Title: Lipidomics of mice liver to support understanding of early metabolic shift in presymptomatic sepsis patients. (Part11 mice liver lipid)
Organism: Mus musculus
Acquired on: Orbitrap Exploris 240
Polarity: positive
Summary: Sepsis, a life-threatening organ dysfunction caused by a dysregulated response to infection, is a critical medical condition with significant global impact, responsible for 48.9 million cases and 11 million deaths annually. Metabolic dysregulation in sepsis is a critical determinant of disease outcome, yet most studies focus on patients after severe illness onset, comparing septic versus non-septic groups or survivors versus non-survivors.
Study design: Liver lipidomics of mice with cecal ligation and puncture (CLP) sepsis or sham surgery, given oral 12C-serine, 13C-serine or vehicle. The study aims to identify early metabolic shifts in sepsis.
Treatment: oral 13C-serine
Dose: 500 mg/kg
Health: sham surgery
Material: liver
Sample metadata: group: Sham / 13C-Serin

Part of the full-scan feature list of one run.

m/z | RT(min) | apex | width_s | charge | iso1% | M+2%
817.192 | 13.77 | 4.1e5 | 4 | - | - | -
1179.295 | 13.77 | 4.1e5 | 5 | 1 | 59 | -
818.193 | 13.77 | 3.6e5 | 3 | - | - | -
614.484 | 13.77 | 2.9e5 | 14 | - | - | -
779.502 | 13.77 | 2.6e5 | 3 | - | - | -
782.081 | 13.77 | 2.4e5 | 9 | - | - | -
965.783 | 13.77 | 2.2e5 | 14 | - | - | -
937.752 | 13.77 | 1.9e5 | 9 | - | - | -
1242.176 | 13.78 | 1.8e6 | 8 | 1 | 35 | 16
1133.275 | 13.78 | 1.1e6 | 5 | - | - | -
1132.273 | 13.78 | 9.5e5 | 6 | - | - | -
705.497 | 13.78 | 8.5e5 | 5 | 1 | 69 | -
773.484 | 13.78 | 5.6e5 | 4 | - | - | -
1024.220 | 13.78 | 5.1e5 | 3 | 1 | 64 | 54
1341.336 | 13.78 | 4.0e5 | 10 | - | - | -
728.501 | 13.78 | 3.8e5 | 6 | - | - | -
841.472 | 13.78 | 3.4e5 | 3 | - | - | -
819.192 | 13.78 | 3.3e5 | 5 | - | - | -
1042.226 | 13.78 | 2.6e5 | 9 | 1 | 79 | 94
512.416 | 13.78 | 2.6e5 | 14 | - | - | -
796.580 | 13.78 | 2.4e5 | 5 | - | - | -
764.639 | 13.78 | 2.1e5 | 4 | - | - | -
514.395 | 13.78 | 2.1e5 | 8 | - | - | -
1058.256 | 13.79 | 2.3e6 | 6 | 1 | 88 | 91
549.507 | 13.79 | 3.1e5 | 15 | - | - | -
1100.300 | 13.79 | 2.1e5 | 7 | - | - | -
1115.316 | 13.80 | 5.8e5 | 5 | - | - | -
1114.316 | 13.80 | 5.2e5 | 5 | - | - | -
1223.330 | 13.80 | 2.0e5 | 3 | - | - | -
602.587 | 13.81 | 1.0e6 | 4 | 1 | 50 | -
693.687 | 13.81 | 7.9e5 | 5 | 1 | 64 | -
774.602 | 13.81 | 3.9e5 | 4 | 1 | 53 | -
1087.284 | 13.81 | 3.7e5 | 4 | 1 | 88 | -
679.672 | 13.81 | 2.1e5 | 3 | - | - | -
594.582 | 13.82 | 2.6e6 | 4 | 1 | 48 | 22
642.581 | 13.82 | 2.3e6 | 4 | 1 | 55 | 21
616.564 | 13.82 | 1.8e6 | 4 | 1 | 55 | 23
576.572 | 13.82 | 1.1e6 | 4 | 1 | 52 | 21
667.670 | 13.82 | 6.9e5 | 4 | 1 | 52 | -
632.538 | 13.82 | 2.7e5 | 3 | - | - | -
1427.227 | 13.82 | 2.6e5 | 3 | 1 | 119 | -
715.674 | 13.82 | 2.4e5 | 3 | - | - | -
1204.239 | 13.83 | 2.0e6 | 5 | 1 | 98 | 102
1142.221 | 13.83 | 9.8e5 | 3 | 1 | 108 | 102
1203.226 | 13.83 | 5.0e5 | 5 | - | - | -
1202.225 | 13.83 | 3.9e5 | 5 | - | - | -
1108.398 | 13.83 | 3.6e5 | 3 | 1 | 85 | 88
1370.163 | 13.83 | 3.1e5 | 5 | 1 | 114 | -
696.240 | 13.83 | 2.9e5 | 3 | - | - | -
1175.285 | 13.83 | 2.4e5 | 4 | - | - | -
569.433 | 13.83 | 2.2e5 | 5 | - | - | -
1278.223 | 13.84 | 2.0e6 | 4 | 1 | 121 | -
810.682 | 13.84 | 1.9e6 | 4 | 1 | 58 | 31
832.663 | 13.84 | 1.6e6 | 4 | 1 | 80 | 32
1218.255 | 13.84 | 1.0e6 | 5 | 1 | 112 | 98
1257.106 | 13.84 | 9.4e5 | 4 | 1 | 119 | 107
1079.290 | 13.84 | 8.8e5 | 3 | 1 | 42 | -
1102.316 | 13.84 | 7.9e5 | 4 | - | - | -
1041.251 | 13.84 | 4.8e5 | 3 | - | - | -
1117.319 | 13.84 | 4.5e5 | 7 | - | - | -
1040.254 | 13.84 | 4.1e5 | 3 | - | - | -
816.703 | 13.84 | 3.8e5 | 5 | - | - | -
1039.249 | 13.84 | 3.4e5 | 3 | - | - | -
1262.192 | 13.84 | 3.4e5 | 4 | 1 | 120 | -
361.366 | 13.84 | 3.1e5 | 15 | - | - | -
1198.140 | 13.84 | 3.0e5 | 5 | 1 | 108 | 79
949.198 | 13.84 | 2.7e5 | 7 | - | - | -
1042.241 | 13.84 | 2.6e5 | 4 | - | - | -
951.200 | 13.84 | 2.5e5 | 3 | - | - | -
1119.331 | 13.84 | 2.4e5 | 3 | - | - | -
1197.140 | 13.84 | 2.4e5 | 5 | - | - | -
1121.229 | 13.84 | 2.3e5 | 5 | - | - | -
1101.301 | 13.84 | 2.2e5 | 5 | - | - | -
1277.204 | 13.84 | 2.0e5 | 3 | - | - | -
806.648 | 13.86 | 1.7e6 | 4 | 1 | 51 | 31
1269.263 | 13.86 | 7.6e5 | 5 | 1 | 59 | 45
1160.361 | 13.86 | 4.4e5 | 5 | - | - | -
1245.129 | 13.86 | 3.7e5 | 3 | 1 | 53 | -
1158.362 | 13.86 | 3.6e5 | 5 | - | - | -
950.802 | 13.86 | 3.5e5 | 4 | 1 | 73 | -
1322.325 | 13.86 | 3.4e5 | 3 | 1 | 113 | 108
842.664 | 13.86 | 3.1e5 | 5 | - | - | -
341.305 | 13.86 | 3.0e5 | 3 | - | - | -
756.635 | 13.86 | 2.6e5 | 3 | - | - | -
337.274 | 13.86 | 2.5e5 | 3 | - | - | -
922.770 | 13.86 | 2.5e5 | 5 | 1 | 84 | -
784.666 | 13.87 | 1.7e6 | 4 | 1 | 57 | 27
692.619 | 13.87 | 9.7e5 | 4 | 1 | 45 | -
706.635 | 13.87 | 7.7e5 | 4 | 1 | 69 | -
1444.381 | 13.87 | 6.1e5 | 3 | 1 | 126 | -
1082.254 | 13.88 | 2.4e6 | 3 | 1 | 102 | 104
1054.222 | 13.88 | 1.1e6 | 4 | 1 | 88 | 84
1068.239 | 13.88 | 6.0e5 | 3 | 1 | 100 | 91
1053.208 | 13.88 | 4.6e5 | 3 | - | - | -
628.551 | 13.88 | 2.3e5 | 5 | - | - | -
698.255 | 13.89 | 2.0e6 | 4 | 1 | 62 | 51
684.569 | 13.89 | 9.4e5 | 3 | - | - | -
1285.278 | 13.89 | 5.4e5 | 5 | - | - | -
1332.226 | 13.89 | 4.1e5 | 4 | - | - | -
705.688 | 13.89 | 3.9e5 | 3 | - | - | -
740.554 | 13.89 | 2.0e5 | 7 | - | - | -
719.702 | 13.90 | 2.0e6 | 4 | 1 | 57 | 26
628.603 | 13.90 | 1.8e6 | 4 | 1 | 55 | -
724.534 | 13.90 | 3.7e5 | 8 | - | - | -
642.581 | 13.91 | 2.2e6 | 5 | 1 | 45 | -
693.686 | 13.91 | 8.2e5 | 3 | - | - | -
620.598 | 13.92 | 2.0e6 | 4 | 1 | 62 | -
1104.318 | 13.92 | 1.3e6 | 4 | - | - | -
1116.329 | 13.92 | 8.9e5 | 4 | - | - | -
1261.372 | 13.93 | 2.6e6 | 3 | - | - | -
1221.491 | 13.93 | 2.5e6 | 3 | - | - | -
1116.243 | 13.93 | 2.4e6 | 3 | - | - | -
1172.306 | 13.93 | 2.3e6 | 3 | 1 | 74 | 77
1186.309 | 13.93 | 1.7e6 | 3 | 1 | 112 | 64
1311.197 | 13.93 | 1.5e6 | 4 | 1 | 110 | 74
1087.325 | 13.93 | 1.3e6 | 2 | 1 | 52 | -
1366.258 | 13.93 | 8.8e5 | 3 | 1 | 77 | -
305.091 | 13.93 | 8.4e5 | 3 | - | - | -
227.450 | 13.93 | 8.1e5 | 3 | - | - | -
686.440 | 13.93 | 7.4e5 | 25 | - | - | -
305.591 | 13.93 | 7.3e5 | 4 | - | - | -
242.121 | 13.93 | 5.0e5 | 14 | - | - | -
1247.357 | 13.94 | 2.4e6 | 3 | - | - | -
359.029 | 13.94 | 1.5e6 | 4 | 1 | 32 | -
1185.310 | 13.94 | 1.3e6 | 5 | - | - | -
1368.259 | 13.94 | 1.2e6 | 4 | 1 | 70 | -
299.062 | 13.94 | 1.2e6 | 5 | - | - | -
1162.285 | 13.94 | 1.1e6 | 5 | 1 | 89 | 77
1117.334 | 13.94 | 1.1e6 | 12 | - | - | -
1139.206 | 13.94 | 1.1e6 | 5 | 1 | 67 | 97
823.667 | 13.94 | 1.1e6 | 5 | 1 | 68 | -
764.574 | 13.94 | 9.7e5 | 35 | - | - | -
268.978 | 13.94 | 9.7e5 | 5 | - | - | -
1310.195 | 13.94 | 9.7e5 | 5 | - | - | -
1205.323 | 13.94 | 9.5e5 | 3 | 1 | 99 | -
285.010 | 13.94 | 8.8e5 | 4 | - | - | -
1208.321 | 13.94 | 8.4e5 | 3 | - | - | -
1156.183 | 13.94 | 7.6e5 | 5 | - | - | -
305.341 | 13.94 | 7.3e5 | 3 | - | - | -
305.081 | 13.94 | 6.6e5 | 3 | - | - | -
1287.272 | 13.94 | 6.5e5 | 18 | 1 | 97 | -
665.461 | 13.94 | 4.5e5 | 33 | - | - | -
1106.314 | 13.94 | 4.2e5 | 6 | - | - | -
1385.289 | 13.95 | 2.1e6 | 5 | 1 | 65 | 44
355.070 | 13.95 | 1.3e6 | 4 | - | - | -
1235.358 | 13.95 | 9.7e5 | 3 | 1 | 76 | -
468.390 | 13.95 | 3.8e5 | 14 | - | - | -
1382.290 | 13.96 | 1.8e6 | 7 | 1 | 119 | -
685.436 | 13.96 | 1.5e6 | 26 | - | - | -
269.226 | 13.96 | 1.3e6 | 3 | - | - | -
965.252 | 13.96 | 8.2e5 | 2 | - | - | -
964.254 | 13.96 | 6.4e5 | 3 | - | - | -
1155.182 | 13.96 | 5.9e5 | 2 | - | - | -
1069.368 | 13.97 | 2.6e6 | 4 | 1 | 64 | 59
820.224 | 13.97 | 2.3e6 | 3 | 1 | 52 | -
1068.366 | 13.97 | 2.1e6 | 3 | - | - | -
564.645 | 13.97 | 1.5e6 | 4 | 1 | 48 | -
1082.377 | 13.97 | 1.2e6 | 3 | 1 | 104 | 83
936.306 | 13.97 | 1.1e6 | 3 | 1 | 85 | 80
1442.257 | 13.97 | 1.1e6 | 10 | - | - | -
1265.209 | 13.97 | 9.1e5 | 3 | - | - | -
1281.222 | 13.97 | 8.2e5 | 2 | 1 | 61 | -
998.289 | 13.97 | 7.7e5 | 4 | 1 | 96 | 93
1286.270 | 13.97 | 7.2e5 | 19 | - | - | -
1264.205 | 13.97 | 6.9e5 | 3 | - | - | -
1242.172 | 13.97 | 6.0e5 | 3 | - | - | -
1081.361 | 13.97 | 5.6e5 | 3 | - | - | -
684.203 | 13.97 | 4.9e5 | 39 | - | - | -
1113.340 | 13.99 | 1.7e6 | 3 | 1 | 92 | 60
1112.340 | 13.99 | 1.4e6 | 3 | - | - | -
1390.191 | 13.99 | 1.4e6 | 12 | - | - | -
982.295 | 13.99 | 1.1e6 | 3 | 1 | 83 | 79
1067.349 | 13.99 | 5.8e5 | 3 | - | - | -
1416.220 | 13.99 | 3.9e5 | 3 | - | - | -
1327.317 | 13.99 | 3.3e5 | 13 | - | - | -
669.543 | 14.00 | 5.7e5 | 3 | 1 | 58 | -
1341.334 | 14.00 | 2.9e5 | 7 | - | - | -
685.516 | 14.00 | 2.7e5 | 3 | - | - | -
804.489 | 14.00 | 2.4e5 | 11 | - | - | -
283.175 | 14.00 | 2.4e5 | 11 | - | - | -
744.241 | 14.01 | 4.3e5 | 3 | 1 | 57 | -
1309.300 | 14.01 | 3.1e5 | 3 | - | - | -
865.324 | 14.01 | 2.7e5 | 3 | - | - | -
440.358 | 14.01 | 2.0e5 | 12 | - | - | -
396.332 | 14.01 | 1.9e5 | 11 | - | - | -
1072.305 | 14.02 | 4.8e5 | 6 | 1 | 82 | -
631.527 | 14.02 | 4.5e5 | 3 | 1 | 45 | -
776.653 | 14.02 | 3.4e5 | 5 | 1 | 60 | -
626.572 | 14.02 | 3.0e5 | 3 | - | - | -
966.317 | 14.02 | 2.6e5 | 4 | - | - | -
1429.239 | 14.02 | 1.9e5 | 11 | - | - | -
1218.255 | 14.03 | 2.0e6 | 5 | 1 | 109 | -
1081.239 | 14.03 | 1.4e6 | 4 | 1 | 58 | 39
1080.235 | 14.03 | 1.1e6 | 5 | - | - | -
1116.336 | 14.03 | 9.2e5 | 7 | - | - | -
1118.331 | 14.03 | 8.4e5 | 5 | 1 | 62 | 38
1202.226 | 14.03 | 7.0e5 | 5 | 1 | 104 | -
1140.734 | 14.03 | 3.9e5 | 3 | 1 | 96 | -
949.198 | 14.03 | 3.7e5 | 3 | 1 | 66 | -
1039.250 | 14.03 | 3.0e5 | 4 | - | - | -
